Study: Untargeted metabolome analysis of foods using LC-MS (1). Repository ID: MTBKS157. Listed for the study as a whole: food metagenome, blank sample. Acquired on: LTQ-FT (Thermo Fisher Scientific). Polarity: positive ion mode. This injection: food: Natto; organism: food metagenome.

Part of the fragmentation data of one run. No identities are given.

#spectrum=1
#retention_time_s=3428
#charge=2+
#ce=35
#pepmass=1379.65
M/Z,rel. int.
1869.573,108
1897.613,193
1927.468,182
1930.526,409
1940.073,180
1947.963,213
1953.333,120
1961.058,252
1962.487,127
1969.457,104
1970.430,218
1975.216,122
1988.226,438
1991.408,999

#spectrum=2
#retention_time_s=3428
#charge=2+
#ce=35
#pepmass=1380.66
M/Z,rel. int.
1848.667,126
1885.468,176
1886.374,61
1892.469,57
1914.351,64
1976.968,111
1979.194,48
1980.864,61
1985.034,65
1986.767,655
1991.007,999
1992.928,125
1995.156,91
1997.698,341

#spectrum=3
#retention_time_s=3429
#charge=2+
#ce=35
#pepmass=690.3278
M/Z,rel. int.
340.371,311
510.413,417
559.423,512
564.857,432
615.021,527
616.896,460
639.559,750
662.851,332
672.486,843
833.975,532
843.798,999
852.995,404
997.138,352
1337.877,360

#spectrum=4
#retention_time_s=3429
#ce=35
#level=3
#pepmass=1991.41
M/Z,rel. int.
1792.186,89
1794.610,87
1830.862,999
1855.001,136
1863.735,145
1887.455,315
1889.668,362
1948.351,200
1956.290,171
1962.636,412
1965.781,172
1969.900,160
1982.001,767
1984.172,93

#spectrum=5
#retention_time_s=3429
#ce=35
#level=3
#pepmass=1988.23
M/Z,rel. int.
1825.888,126
1870.381,51
1905.230,93
1907.727,115
1926.176,999
1935.721,67
1953.195,253
1961.096,361
1965.406,230
1973.534,360
1980.515,624
1981.489,90
1982.352,67
1985.582,386

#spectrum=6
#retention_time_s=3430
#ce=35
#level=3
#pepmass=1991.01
M/Z,rel. int.
1849.707,98
1862.694,190
1871.209,999
1882.107,69
1896.245,230
1905.811,293
1907.944,425
1949.914,95
1954.611,61
1958.373,100
1963.313,115
1968.995,214
1976.280,492
1987.432,74

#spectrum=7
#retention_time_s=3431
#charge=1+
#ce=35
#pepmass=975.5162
M/Z,rel. int.
439.391,525
457.333,739
597.449,221
615.389,999
633.456,327
651.196,236
731.386,281
758.031,220
813.158,581
819.392,246
844.591,381
860.498,158
931.924,160
957.433,290

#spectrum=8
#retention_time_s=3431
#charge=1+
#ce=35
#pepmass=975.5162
M/Z,rel. int.
458.425,415
597.859,353
650.993,492
698.195,434
748.185,656
782.826,363
788.442,418
840.069,999
840.985,381
845.261,971
861.429,464
901.435,636
936.117,806
958.635,470

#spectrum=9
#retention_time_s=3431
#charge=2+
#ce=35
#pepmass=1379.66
M/Z,rel. int.
1747.936,224
1885.259,232
1893.976,320
1921.650,418
1939.046,546
1942.586,504
1955.906,733
1962.152,985
1985.286,549
1991.178,931
1992.205,999
1994.168,419
1995.638,227
1999.037,914

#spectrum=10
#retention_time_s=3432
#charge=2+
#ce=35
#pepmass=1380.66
M/Z,rel. int.
1867.628,414
1884.858,290
1927.670,197
1939.177,200
1953.367,226
1956.574,999
1957.849,484
1959.684,153
1965.666,245
1970.476,330
1982.571,156
1987.355,396
1991.494,148
1994.735,287

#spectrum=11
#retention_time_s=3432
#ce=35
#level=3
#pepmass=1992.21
M/Z,rel. int.
1882.790,339
1902.017,243
1918.329,235
1921.145,361
1940.811,240
1948.748,266
1950.421,223
1955.278,188
1957.307,468
1958.826,411
1979.693,293
1982.798,199
1987.349,999
1989.590,944

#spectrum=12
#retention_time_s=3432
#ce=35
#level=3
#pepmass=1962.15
M/Z,rel. int.
1748.230,438
1828.621,679
1873.272,188
1875.163,219
1879.735,591
1897.561,999
1910.814,371
1923.515,185
1924.763,327
1926.866,473
1945.521,321
1950.241,841
1951.867,208
1960.098,342

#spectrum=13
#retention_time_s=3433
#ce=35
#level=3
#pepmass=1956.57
M/Z,rel. int.
1872.711,366
1888.965,121
1890.858,48
1899.004,999
1903.389,201
1909.158,281
1912.802,65
1928.742,290
1931.386,117
1935.734,132
1937.789,60
1951.484,188
1952.649,74
1954.837,51

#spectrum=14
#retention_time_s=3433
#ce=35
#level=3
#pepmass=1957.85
M/Z,rel. int.
1825.667,66
1870.311,116
1872.182,60
1890.738,121
1893.440,114
1905.671,74
1909.649,103
1911.220,507
1915.748,81
1919.661,80
1932.858,118
1939.221,999
1940.142,187
1941.967,98

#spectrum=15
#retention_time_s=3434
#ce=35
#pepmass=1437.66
M/Z,rel. int.
508.384,287
548.508,296
589.015,301
711.109,300
957.315,543
1005.226,221
1053.577,318
1060.392,195
1061.213,407
1132.240,213
1174.610,233
1267.393,864
1392.840,999
1410.454,596

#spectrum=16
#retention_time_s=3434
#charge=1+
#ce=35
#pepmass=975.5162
M/Z,rel. int.
560.341,429
616.557,668
619.255,582
641.753,600
718.793,495
729.499,477
815.374,999
827.351,523
845.703,608
931.655,714
937.496,486
957.736,666
961.330,676
963.641,571

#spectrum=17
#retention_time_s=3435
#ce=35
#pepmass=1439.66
M/Z,rel. int.
572.352,470
763.875,497
847.353,603
1019.086,864
1054.374,491
1174.752,467
1211.995,999
1257.478,519
1260.306,473
1307.825,504
1326.342,644
1345.600,921
1374.475,666
1393.253,486

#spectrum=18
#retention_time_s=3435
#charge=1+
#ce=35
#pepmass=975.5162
M/Z,rel. int.
660.977,821
695.444,420
747.334,396
772.625,514
777.529,427
792.156,709
810.246,540
842.413,493
863.161,418
864.590,392
895.987,515
911.576,528
924.077,999
968.147,404

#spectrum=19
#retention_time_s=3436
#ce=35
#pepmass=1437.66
M/Z,rel. int.
578.172,296
652.765,999
675.371,224
782.549,592
991.633,473
1044.456,441
1071.873,225
1139.630,427
1191.567,812
1211.623,841
1281.066,450
1401.173,538
1403.078,508
1406.628,967

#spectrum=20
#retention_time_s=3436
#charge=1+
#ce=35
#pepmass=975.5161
M/Z,rel. int.
500.977,825
597.366,655
615.343,716
634.100,772
731.174,659
745.745,763
845.319,931
870.828,690
883.308,713
895.654,969
902.170,784
906.358,948
958.468,815
964.369,999

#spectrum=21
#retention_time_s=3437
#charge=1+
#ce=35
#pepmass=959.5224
M/Z,rel. int.
372.078,685
468.669,551
624.607,881
663.078,587
714.449,457
757.469,999
773.569,831
778.752,688
793.464,465
798.535,430
847.242,423
880.649,642
889.453,441
914.638,603

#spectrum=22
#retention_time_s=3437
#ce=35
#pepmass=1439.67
M/Z,rel. int.
715.901,321
758.167,258
854.926,478
885.481,355
921.295,336
1063.620,318
1109.927,433
1115.997,343
1160.811,395
1179.505,220
1297.473,219
1326.260,286
1414.509,999
1423.510,895

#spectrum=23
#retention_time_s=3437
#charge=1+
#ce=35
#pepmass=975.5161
M/Z,rel. int.
642.309,432
715.306,641
716.288,433
739.350,551
845.476,880
846.540,999
862.556,404
863.821,506
864.522,540
872.876,525
898.407,414
911.237,582
941.592,617
959.538,864

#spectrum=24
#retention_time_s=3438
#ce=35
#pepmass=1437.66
M/Z,rel. int.
713.661,929
931.925,563
961.059,721
1172.715,595
1210.676,370
1232.837,470
1306.227,776
1317.483,996
1328.871,386
1353.419,522
1366.015,420
1400.918,556
1415.102,999
1420.027,748

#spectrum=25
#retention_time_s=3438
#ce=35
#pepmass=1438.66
M/Z,rel. int.
737.777,381
902.415,329
952.170,283
1076.309,662
1142.406,510
1171.577,294
1172.191,317
1272.629,528
1305.070,278
1322.632,311
1356.394,999
1367.860,512
1408.983,310
1410.802,733

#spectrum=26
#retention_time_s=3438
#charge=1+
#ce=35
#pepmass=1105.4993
M/Z,rel. int.
816.310,170
902.488,599
928.379,603
929.743,328
930.565,222
937.090,267
939.330,331
946.538,291
956.428,778
974.296,762
1060.512,174
1061.567,249
1077.429,519
1087.464,999

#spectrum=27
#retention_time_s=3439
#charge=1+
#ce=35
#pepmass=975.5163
M/Z,rel. int.
596.753,314
635.007,290
642.347,367
699.370,324
747.941,438
788.747,300
814.675,314
818.646,496
828.171,999
845.996,305
846.666,429
861.540,264
886.424,352
967.872,308

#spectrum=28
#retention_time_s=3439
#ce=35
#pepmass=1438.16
M/Z,rel. int.
806.839,738
899.470,578
964.562,663
999.541,679
1086.693,992
1112.391,582
1275.765,585
1299.929,652
1308.151,999
1349.901,658
1385.941,651
1393.880,787
1394.839,579
1419.750,633

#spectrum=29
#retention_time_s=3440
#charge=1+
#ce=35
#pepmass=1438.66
M/Z,rel. int.
646.232,356
846.668,817
905.251,589
918.696,309
926.437,340
1146.819,676
1154.362,363
1227.574,804
1284.302,814
1307.804,407
1310.069,315
1356.721,473
1372.631,999
1376.715,925

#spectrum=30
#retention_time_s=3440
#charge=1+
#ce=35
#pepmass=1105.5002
M/Z,rel. int.
659.641,209
748.246,181
788.182,328
861.522,224
885.837,146
930.312,409
931.111,150
936.154,166
939.388,213
946.307,267
956.429,450
974.267,644
1017.868,198
1087.389,999

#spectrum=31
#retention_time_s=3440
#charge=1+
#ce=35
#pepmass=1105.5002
M/Z,rel. int.
770.789,42
902.329,231
903.398,74
928.419,74
929.559,92
930.394,985
931.533,93
946.440,206
956.313,480
957.375,198
974.232,999
975.377,218
1087.444,621
1088.469,205

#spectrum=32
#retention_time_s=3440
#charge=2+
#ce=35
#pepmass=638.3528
M/Z,rel. int.
245.132,100
417.220,80
431.281,387
546.252,280
564.189,734
572.810,582
620.448,98
712.529,999
827.598,79
845.448,719
859.530,92
1013.482,94
1031.532,830
1144.509,110

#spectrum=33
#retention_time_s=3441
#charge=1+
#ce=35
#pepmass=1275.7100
M/Z,rel. int.
712.496,300
809.384,75
827.451,115
845.525,247
859.474,122
912.389,105
995.330,172
1013.573,483
1031.551,894
1108.606,159
1126.515,511
1144.620,999
1239.706,98
1257.692,152

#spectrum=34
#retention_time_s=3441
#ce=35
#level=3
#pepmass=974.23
M/Z,rel. int.
488.606,479
660.241,282
901.426,257
930.379,812
939.404,303
946.339,570
956.113,999

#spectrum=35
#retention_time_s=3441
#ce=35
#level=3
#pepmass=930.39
M/Z,rel. int.
806.433,46
885.367,146
902.408,999

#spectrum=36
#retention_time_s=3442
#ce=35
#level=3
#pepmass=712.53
M/Z,rel. int.
282.188,64
354.916,44
413.229,74
424.400,74
430.736,41
440.451,73
468.184,491
553.477,289
581.439,999
694.454,247

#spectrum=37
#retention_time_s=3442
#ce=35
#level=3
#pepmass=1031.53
M/Z,rel. int.
299.882,880
726.113,999
803.618,349

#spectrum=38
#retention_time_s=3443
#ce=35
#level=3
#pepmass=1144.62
M/Z,rel. int.
546.488,295
698.509,162
726.243,385
728.598,352
854.629,214
898.441,230
979.582,254
987.610,151
997.725,354
1013.647,175
1082.592,132
1108.620,805
1119.589,347
1126.441,999

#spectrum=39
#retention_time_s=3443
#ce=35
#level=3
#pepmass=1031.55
M/Z,rel. int.
513.365,97
551.614,78
716.382,146
726.310,91
785.487,114
804.518,73
809.351,67
820.566,191
845.707,105
898.398,178
977.401,219
995.521,202
1003.081,137
1013.579,999

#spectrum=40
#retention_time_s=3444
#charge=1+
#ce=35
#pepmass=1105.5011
M/Z,rel. int.
687.318,54
902.400,371
911.276,70
928.505,67
929.518,99
930.329,733
946.479,259
956.328,396
974.373,999
986.543,51
1077.648,57
1086.756,64
1087.539,976
1088.480,57

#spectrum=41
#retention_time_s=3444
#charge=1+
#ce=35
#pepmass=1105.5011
M/Z,rel. int.
902.319,233
903.473,160
928.371,127
929.659,275
930.419,962
931.506,538
946.381,135
956.554,678
957.397,418
973.553,125
974.271,999
975.302,596
1087.391,620
1088.495,715

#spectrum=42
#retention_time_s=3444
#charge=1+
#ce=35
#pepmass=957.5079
M/Z,rel. int.
561.277,400
565.525,242
613.541,286
629.194,290
771.761,340
809.671,227
825.418,589
844.760,694
859.389,263
886.238,220
913.841,400
929.599,999
939.448,273
940.700,237

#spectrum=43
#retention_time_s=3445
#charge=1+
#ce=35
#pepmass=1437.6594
M/Z,rel. int.
500.366,363
625.649,500
998.818,312
1058.305,261
1099.681,312
1175.858,571
1177.819,230
1234.395,300
1281.990,571
1287.330,470
1291.546,254
1319.562,259
1324.620,999
1370.096,667

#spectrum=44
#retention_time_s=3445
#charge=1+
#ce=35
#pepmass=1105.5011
M/Z,rel. int.
903.278,206
929.792,136
930.526,247
931.391,933
932.417,71
947.551,58
956.390,69
957.457,483
958.441,101
974.557,267
975.290,999
976.310,163
1088.456,725
1089.601,150

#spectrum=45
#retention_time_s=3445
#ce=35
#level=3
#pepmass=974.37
M/Z,rel. int.
930.806,693
945.901,369
956.424,999

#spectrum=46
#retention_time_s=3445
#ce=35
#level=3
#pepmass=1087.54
M/Z,rel. int.
418.969,167
433.270,135
642.737,189
732.597,194
743.360,168
902.255,105
911.455,347
928.489,999
956.395,854
957.547,75
1042.684,98
1059.323,217
1060.038,333
1070.107,93

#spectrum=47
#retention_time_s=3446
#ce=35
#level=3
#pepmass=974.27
M/Z,rel. int.
761.299,193
902.450,403
928.559,149
946.591,114
956.325,999

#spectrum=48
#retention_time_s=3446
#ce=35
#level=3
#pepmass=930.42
M/Z,rel. int.
504.392,305
605.163,748
607.594,999
764.048,305
818.510,714
830.205,691
869.244,901
885.884,759
902.281,645
912.375,827

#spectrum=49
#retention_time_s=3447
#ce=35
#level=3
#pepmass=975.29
M/Z,rel. int.
266.067,98
385.923,109
485.424,413
659.166,236
687.668,333
758.188,120
789.637,308
875.429,506
886.439,299
928.354,255
931.015,999

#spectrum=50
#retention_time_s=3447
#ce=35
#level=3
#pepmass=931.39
M/Z,rel. int.
886.397,115
903.376,999
904.099,41

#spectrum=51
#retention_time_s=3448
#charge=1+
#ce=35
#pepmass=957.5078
M/Z,rel. int.
613.045,176
668.680,217
694.404,135
713.779,183
791.970,131
798.569,196
825.835,125
826.453,228
844.689,128
858.798,198
881.404,158
913.709,154
920.089,194
929.353,999

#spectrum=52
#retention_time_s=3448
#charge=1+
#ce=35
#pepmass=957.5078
M/Z,rel. int.
433.438,402
686.018,422
697.982,537
714.526,701
728.456,569
792.407,411
827.468,821
845.610,369
861.583,367
900.032,540
926.432,462
930.413,633
939.973,429
940.638,999

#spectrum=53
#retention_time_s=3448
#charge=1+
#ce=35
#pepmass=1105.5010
M/Z,rel. int.
902.441,317
903.567,139
928.472,106
929.677,312
930.389,779
931.389,262
946.364,46
947.413,135
956.409,456
957.411,230
974.333,999
975.385,293
1087.419,688
1088.477,503

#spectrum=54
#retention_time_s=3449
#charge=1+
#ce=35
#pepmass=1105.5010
M/Z,rel. int.
902.797,171
903.605,332
930.554,292
931.362,693
932.370,179
947.656,170
957.477,492
958.467,257
974.418,246
975.343,698
976.430,237
991.716,171
1088.564,999
1089.603,705

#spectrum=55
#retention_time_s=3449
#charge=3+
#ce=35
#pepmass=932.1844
M/Z,rel. int.
820.004,416
1019.349,133
1075.845,287
1892.925,86
1901.832,85
1952.508,938
1956.722,100
1975.147,107
1977.744,999
1981.152,169
1986.645,78
1990.621,198
1994.240,699
1999.344,201

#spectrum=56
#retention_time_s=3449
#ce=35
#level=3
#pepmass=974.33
M/Z,rel. int.
563.514,96
754.957,66
818.938,351
844.544,78
901.487,125
902.687,435
911.569,72
930.346,999
946.520,171
955.572,269
956.259,93

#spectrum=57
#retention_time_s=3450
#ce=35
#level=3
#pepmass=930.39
M/Z,rel. int.
885.272,229
901.753,43
902.413,999

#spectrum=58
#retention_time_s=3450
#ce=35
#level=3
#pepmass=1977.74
M/Z,rel. int.
1893.776,321
1901.908,230
1908.000,104
1922.227,107
1933.948,332
1943.900,94
1948.649,153
1952.128,167
1954.613,999
1958.918,337
1963.469,78
1964.596,182
1965.685,155
1972.595,337

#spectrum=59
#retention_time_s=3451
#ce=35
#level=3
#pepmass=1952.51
M/Z,rel. int.
1871.425,109
1880.313,231
1886.732,418
1894.790,245
1902.116,327
1907.172,178
1919.273,186
1919.890,577
1924.372,148
1932.531,136
1939.189,184
1943.369,999
1945.879,211
1946.651,682

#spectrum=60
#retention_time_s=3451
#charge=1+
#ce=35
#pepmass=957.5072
M/Z,rel. int.
560.160,162
572.030,136
599.121,229
600.405,228
645.652,128
712.664,151
792.650,184
826.697,131
839.310,784
842.552,495
901.704,131
911.666,149
913.277,152
929.371,999
